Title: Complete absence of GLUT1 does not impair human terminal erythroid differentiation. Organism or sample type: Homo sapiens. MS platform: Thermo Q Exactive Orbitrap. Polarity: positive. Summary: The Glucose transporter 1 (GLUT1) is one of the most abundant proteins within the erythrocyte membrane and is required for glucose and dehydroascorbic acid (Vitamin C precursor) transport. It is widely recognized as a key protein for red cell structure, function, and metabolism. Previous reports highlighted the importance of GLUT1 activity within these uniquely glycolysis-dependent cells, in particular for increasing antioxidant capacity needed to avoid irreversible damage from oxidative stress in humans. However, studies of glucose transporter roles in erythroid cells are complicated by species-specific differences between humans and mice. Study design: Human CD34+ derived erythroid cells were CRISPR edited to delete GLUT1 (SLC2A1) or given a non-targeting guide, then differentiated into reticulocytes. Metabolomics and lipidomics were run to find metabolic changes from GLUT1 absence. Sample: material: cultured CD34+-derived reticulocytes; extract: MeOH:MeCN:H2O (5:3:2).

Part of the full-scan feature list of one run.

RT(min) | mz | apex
0.78 | 450.018 | 6.7e4
0.78 | 177.958 | 2.1e4
0.78 | 76.023 | 2.1e4
0.78 | 224.948 | 1.5e4
0.78 | 130.123 | 1.2e4
0.79 | 142.111 | 3.5e4
0.79 | 389.111 | 1.8e4
0.79 | 200.201 | 1.7e4
0.79 | 188.880 | 1.4e4
0.79 | 276.110 | 1.4e4
0.79 | 383.991 | 1.4e4
0.79 | 172.152 | 1.3e4
0.80 | 680.108 | 1.6e4
0.80 | 124.059 | 1.9e5
0.80 | 657.122 | 1.2e5
0.80 | 332.068 | 1.1e5
0.80 | 172.956 | 1.0e5
0.80 | 484.116 | 8.4e4
0.80 | 297.082 | 6.8e4
0.80 | 233.059 | 6.7e4
0.80 | 275.567 | 6.1e4
0.80 | 651.115 | 5.1e4
0.80 | 269.567 | 4.8e4
0.80 | 317.196 | 4.7e4
0.80 | 162.022 | 4.7e4
0.80 | 332.078 | 3.8e4
0.80 | 356.076 | 3.3e4
0.80 | 251.069 | 2.8e4
0.80 | 242.562 | 2.8e4
0.80 | 76.023 | 2.8e4
0.80 | 231.043 | 2.6e4
0.80 | 383.137 | 2.6e4
0.80 | 240.123 | 2.5e4
0.80 | 352.117 | 2.4e4
0.80 | 116.017 | 2.3e4
0.80 | 154.942 | 2.2e4
0.80 | 291.064 | 2.1e4
0.80 | 673.096 | 2.1e4
0.80 | 245.059 | 2.0e4
0.80 | 362.010 | 2.0e4
0.80 | 290.080 | 1.9e4
0.80 | 243.084 | 1.8e4
0.80 | 340.080 | 1.7e4
0.80 | 195.930 | 1.7e4
0.80 | 148.023 | 1.6e4
0.80 | 339.056 | 1.6e4
0.80 | 319.194 | 1.5e4
0.80 | 174.957 | 1.5e4
0.80 | 88.022 | 1.4e4
0.80 | 67.055 | 1.3e4
0.80 | 139.075 | 1.3e4
0.80 | 278.573 | 1.3e4
0.80 | 215.139 | 1.1e4
0.81 | 298.570 | 6.0e4
0.81 | 334.043 | 5.4e4
0.81 | 263.131 | 3.4e4
0.81 | 174.953 | 3.3e4
0.81 | 136.931 | 3.1e4
0.81 | 560.079 | 3.0e4
0.81 | 133.930 | 2.8e4
0.81 | 470.144 | 2.7e4
0.81 | 234.097 | 2.6e4
0.81 | 256.079 | 2.5e4
0.81 | 151.937 | 2.5e4
0.81 | 154.982 | 2.2e4
0.81 | 373.097 | 2.1e4
0.81 | 358.047 | 1.9e4
0.81 | 538.127 | 1.8e4
0.81 | 695.078 | 1.8e4
0.82 | 140.082 | 2.8e5
0.82 | 100.040 | 1.3e5
0.82 | 71.061 | 5.9e4
0.82 | 84.056 | 5.8e4
0.82 | 72.045 | 5.4e4
0.82 | 179.093 | 4.5e4
0.82 | 118.050 | 2.0e4
0.82 | 174.051 | 1.5e4
0.82 | 107.071 | 1.2e4
0.83 | 100.064 | 6.2e4
0.83 | 203.183 | 4.8e4
0.83 | 72.069 | 4.4e4
0.83 | 342.073 | 3.6e4
0.83 | 388.109 | 3.3e4
0.83 | 85.040 | 2.8e4
0.83 | 276.101 | 2.3e4
0.83 | 174.991 | 1.7e4
0.83 | 191.048 | 1.7e4
0.83 | 171.026 | 1.7e4
0.83 | 115.039 | 1.2e4
0.83 | 262.128 | 2.7e5
0.83 | 131.930 | 2.4e5
0.83 | 152.032 | 1.6e5
0.83 | 172.977 | 1.5e5
0.83 | 193.930 | 1.1e5
0.83 | 320.091 | 1.1e5
0.83 | 133.927 | 8.9e4
0.83 | 168.013 | 7.3e4
0.83 | 144.997 | 6.1e4
0.83 | 349.117 | 4.5e4
0.83 | 344.091 | 3.7e4
0.83 | 326.056 | 2.9e4
0.83 | 218.067 | 2.2e4
0.83 | 195.099 | 1.5e4
0.83 | 436.342 | 1.4e4
0.83 | 259.092 | 1.1e4
0.84 | 208.154 | 2.2e4
0.84 | 215.017 | 2.1e4
0.84 | 126.987 | 1.8e4
0.84 | 121.040 | 1.8e4
0.84 | 103.087 | 1.4e4
0.84 | 209.086 | 1.3e4
0.84 | 115.958 | 1.3e4
0.84 | 332.095 | 1.3e4
0.84 | 164.921 | 1.1e4
0.85 | 114.055 | 3.1e4
0.85 | 172.992 | 2.5e4
0.85 | 424.101 | 2.2e4
0.85 | 144.982 | 2.0e4
0.85 | 340.559 | 1.8e4
0.85 | 113.024 | 1.7e4
0.85 | 161.096 | 1.2e4
0.85 | 141.006 | 1.2e4
0.85 | 200.128 | 1.1e4
0.86 | 149.940 | 7.4e4
0.86 | 233.982 | 1.6e4
0.86 | 118.069 | 1.2e4
0.87 | 84.045 | 2.8e5
0.87 | 99.014 | 2.7e4
0.88 | 229.975 | 1.4e4
0.88 | 137.060 | 8.4e3
0.89 | 130.982 | 5.9e4
0.89 | 238.927 | 1.5e4
0.90 | 165.055 | 7.2e4
0.90 | 123.044 | 5.2e4
0.90 | 113.116 | 1.9e4
0.90 | 204.063 | 1.4e4
0.90 | 152.003 | 9.9e3
0.90 | 182.081 | 1.9e5
0.90 | 136.076 | 9.3e4
0.90 | 153.998 | 9.2e4
0.90 | 147.044 | 2.1e4
0.90 | 652.052 | 2.0e4
0.90 | 210.933 | 2.0e4
0.90 | 112.972 | 1.9e4
0.90 | 90.977 | 1.3e4
0.90 | 277.032 | 9.3e3
0.90 | 108.081 | 9.2e3
0.92 | 97.102 | 1.6e4
0.95 | 630.071 | 5.9e4
0.95 | 366.133 | 2.4e4
0.95 | 73.029 | 1.8e4
0.95 | 436.342 | 1.5e4
0.95 | 87.506 | 1.4e4
0.95 | 322.106 | 1.3e4
0.95 | 159.963 | 9.6e3
0.95 | 234.956 | 9.6e3
0.96 | 101.024 | 2.6e4
0.96 | 211.940 | 2.1e4
0.96 | 179.990 | 1.8e4
0.96 | 426.991 | 1.7e4
0.96 | 195.968 | 1.1e4
0.96 | 176.038 | 1.2e4
0.97 | 333.569 | 1.7e4
0.97 | 402.094 | 1.7e4
0.98 | 380.112 | 1.8e5
0.98 | 608.088 | 1.3e5
0.98 | 186.076 | 2.5e4
0.98 | 156.040 | 2.3e4
0.98 | 231.072 | 2.2e4
0.98 | 322.077 | 1.6e4
0.98 | 631.074 | 1.3e4
0.98 | 263.137 | 1.1e4
0.98 | 205.090 | 1.0e4
0.98 | 182.118 | 9.9e3
0.99 | 188.067 | 2.3e4
0.99 | 157.083 | 2.2e4
0.99 | 70.515 | 1.0e4
1.00 | 89.003 | 1.5e4
1.00 | 85.085 | 9.6e3
1.00 | 184.969 | 9.0e3
1.01 | 86.097 | 2.2e5
1.01 | 188.116 | 1.8e5
1.01 | 204.087 | 9.8e4
1.01 | 405.009 | 7.3e4
1.01 | 260.197 | 5.9e4
1.01 | 392.112 | 4.3e4
1.01 | 131.070 | 1.9e4
1.01 | 667.176 | 1.0e4
1.01 | 200.079 | 9.3e3
1.02 | 375.224 | 3.6e4
1.02 | 165.113 | 3.2e4
1.02 | 609.092 | 3.2e4
1.02 | 201.123 | 1.5e4
1.02 | 87.506 | 1.1e4
1.03 | 172.097 | 2.7e4
1.03 | 210.112 | 1.2e4
1.04 | 137.060 | 8.5e3
1.05 | 87.005 | 2.3e5
1.05 | 99.014 | 4.2e4
1.05 | 245.099 | 2.9e4
1.05 | 189.052 | 2.8e4
1.05 | 195.994 | 1.3e4
1.05 | 112.018 | 1.3e4
1.05 | 135.102 | 1.1e4
1.05 | 161.081 | 9.9e3
1.05 | 91.028 | 9.0e3
1.06 | 589.044 | 1.7e4
1.06 | 408.143 | 1.3e4
1.06 | 222.098 | 1.1e4
1.06 | 186.185 | 9.9e3
1.06 | 234.933 | 7.8e3
1.06 | 175.083 | 7.8e3
1.07 | 90.009 | 1.4e4
1.07 | 167.013 | 1.2e4
1.07 | 152.071 | 8.9e3
1.07 | 174.957 | 7.8e3
1.08 | 584.088 | 1.6e4
1.08 | 183.102 | 8.0e3
1.08 | 168.123 | 3.6e4
1.08 | 202.107 | 1.4e4
1.08 | 137.132 | 1.1e4
1.08 | 254.161 | 9.2e3
1.09 | 262.165 | 1.2e5
1.09 | 75.027 | 5.5e4
1.09 | 162.058 | 3.5e4
1.09 | 152.100 | 2.6e4
1.09 | 96.045 | 1.2e4
1.09 | 177.064 | 1.0e4
1.09 | 149.953 | 9.3e3
1.10 | 142.967 | 1.9e4
1.10 | 232.980 | 1.4e4
1.10 | 110.522 | 1.1e4
1.10 | 241.216 | 1.0e4
1.10 | 123.041 | 8.9e3
1.10 | 79.055 | 8.8e3
1.10 | 128.118 | 8.3e3
1.10 | 157.974 | 7.9e3
1.11 | 116.053 | 8.6e4
1.11 | 196.154 | 5.5e4
1.11 | 133.086 | 1.7e4
1.11 | 86.007 | 1.7e4
1.11 | 93.037 | 1.6e4
1.11 | 117.091 | 1.2e4
1.11 | 115.087 | 1.2e4
1.11 | 299.079 | 1.1e4
1.11 | 213.160 | 9.5e3
1.11 | 213.185 | 9.0e3
1.12 | 89.060 | 7.2e4
1.12 | 168.066 | 1.4e4
1.12 | 109.076 | 1.4e4
1.12 | 71.530 | 1.2e4
1.12 | 112.051 | 9.8e3
1.12 | 155.070 | 9.1e3
1.12 | 103.051 | 8.1e3
1.12 | 133.097 | 7.8e3
1.12 | 81.046 | 7.6e3
1.13 | 85.077 | 1.4e5
1.13 | 410.159 | 7.1e4
1.13 | 88.084 | 4.9e4
1.13 | 87.092 | 4.1e4
1.13 | 102.014 | 3.5e4
1.13 | 126.103 | 2.5e4
1.13 | 87.056 | 1.9e4
1.13 | 159.006 | 1.5e4
1.13 | 115.051 | 1.5e4
1.13 | 178.991 | 1.5e4
1.13 | 659.834 | 1.3e4
1.13 | 702.213 | 1.3e4
1.13 | 97.077 | 1.1e4
1.13 | 198.001 | 1.0e4
1.13 | 195.123 | 9.9e3
1.13 | 444.031 | 9.7e3
1.13 | 184.058 | 9.4e3
1.13 | 472.000 | 8.5e3
1.14 | 179.093 | 6.3e4
1.14 | 98.072 | 5.8e4
1.14 | 85.040 | 3.9e4
1.14 | 138.066 | 1.2e4
1.14 | 119.082 | 1.1e4
1.14 | 70.515 | 1.0e4
1.14 | 131.070 | 8.7e3
1.14 | 111.985 | 8.3e3
1.14 | 162.076 | 7.5e3
1.14 | 106.050 | 7.1e3
1.14 | 100.064 | 6.9e4
1.14 | 72.069 | 5.2e4
1.14 | 99.014 | 3.7e4
1.14 | 141.066 | 9.9e3
1.15 | 101.509 | 9.4e3
1.16 | 99.056 | 1.4e5
1.16 | 111.092 | 2.6e4
1.16 | 103.087 | 1.2e4
1.16 | 137.082 | 1.2e4
1.16 | 89.072 | 9.4e3
1.16 | 116.962 | 9.1e3
1.16 | 90.977 | 7.9e3
1.17 | 75.056 | 5.5e4
1.17 | 131.082 | 4.3e4
1.17 | 197.103 | 1.8e4
1.17 | 184.144 | 8.2e3
1.18 | 126.972 | 5.1e4
1.18 | 122.072 | 4.0e4
1.18 | 238.130 | 1.5e4
1.18 | 636.758 | 1.1e4
1.18 | 743.194 | 1.0e4
1.18 | 239.237 | 9.2e3
1.19 | 227.200 | 1.3e4
1.19 | 127.087 | 1.2e4
1.19 | 163.075 | 8.1e3
1.19 | 122.097 | 7.9e3
1.19 | 684.202 | 7.2e3
1.20 | 84.056 | 5.8e4
1.20 | 128.971 | 1.2e4
1.20 | 88.113 | 1.0e4
1.21 | 99.014 | 3.9e4
1.21 | 245.629 | 1.5e4
1.21 | 173.117 | 7.1e3
1.21 | 269.284 | 7.0e3
1.21 | 392.287 | 3.6e4
1.21 | 429.040 | 3.0e4
1.21 | 96.056 | 1.5e4
1.21 | 128.107 | 1.1e4
1.21 | 146.081 | 1.0e4
1.22 | 150.014 | 1.4e4
1.22 | 345.893 | 1.4e4
1.22 | 199.169 | 1.3e4
1.22 | 111.985 | 8.2e3
1.22 | 154.097 | 8.0e3
1.24 | 100.040 | 1.4e5
1.24 | 117.066 | 3.0e4
1.24 | 122.060 | 9.7e3
1.24 | 140.986 | 8.2e3
1.24 | 119.086 | 8.1e3
1.24 | 68.050 | 7.6e3
1.25 | 424.138 | 3.8e4
1.25 | 207.985 | 1.2e4
1.25 | 430.041 | 8.4e3
1.25 | 111.010 | 7.6e3
1.25 | 183.138 | 7.2e3
1.26 | 125.964 | 1.8e4
1.26 | 148.018 | 1.6e4
1.26 | 149.967 | 1.6e4
1.26 | 446.120 | 1.4e4
1.26 | 200.079 | 1.0e4
1.26 | 140.962 | 9.5e3
1.26 | 259.112 | 8.7e3
1.26 | 481.956 | 8.3e3
1.26 | 215.016 | 8.1e3
1.27 | 184.961 | 7.6e3
1.27 | 187.000 | 3.2e4
1.27 | 132.004 | 2.0e4
1.27 | 116.977 | 1.3e4
1.27 | 340.559 | 1.1e4
1.27 | 139.037 | 7.7e3
1.27 | 90.977 | 7.3e3
1.27 | 113.091 | 6.9e3
1.28 | 99.045 | 7.3e4
1.28 | 103.076 | 2.2e4
1.28 | 257.247 | 1.4e4
1.28 | 131.107 | 1.1e4
1.28 | 129.055 | 9.1e3
1.29 | 159.138 | 2.7e4
1.29 | 102.100 | 1.3e4
1.29 | 79.055 | 9.4e3
1.29 | 70.074 | 8.3e3
1.29 | 197.154 | 8.3e3
1.29 | 172.169 | 7.9e3
1.29 | 120.056 | 7.3e3
1.30 | 110.009 | 5.6e4
1.30 | 97.969 | 3.1e4
1.30 | 176.013 | 1.7e4
1.30 | 182.118 | 9.4e3
1.31 | 100.933 | 1.3e4
1.33 | 422.159 | 5.2e4
1.33 | 72.938 | 4.3e4
1.33 | 376.615 | 2.0e4
1.33 | 227.164 | 1.6e4
1.33 | 90.948 | 1.2e4
1.33 | 322.077 | 1.1e4
1.33 | 759.222 | 8.5e3
1.33 | 87.506 | 1.0e4
1.33 | 537.166 | 8.9e3
1.34 | 186.185 | 7.6e3
1.35 | 91.028 | 9.0e3
1.36 | 101.060 | 1.6e5
1.36 | 154.967 | 5.5e4
1.36 | 99.014 | 3.6e4
1.36 | 229.104 | 1.8e4
1.36 | 293.174 | 1.4e4
1.36 | 146.165 | 1.1e4
1.36 | 186.112 | 1.0e4
1.36 | 111.010 | 9.2e3
1.37 | 222.099 | 1.0e4
1.37 | 74.069 | 9.4e3
1.37 | 221.154 | 7.3e3
1.37 | 86.506 | 7.3e3
1.38 | 162.002 | 1.2e4
1.39 | 71.061 | 5.0e4
1.39 | 106.992 | 4.4e4
1.39 | 87.506 | 1.1e4
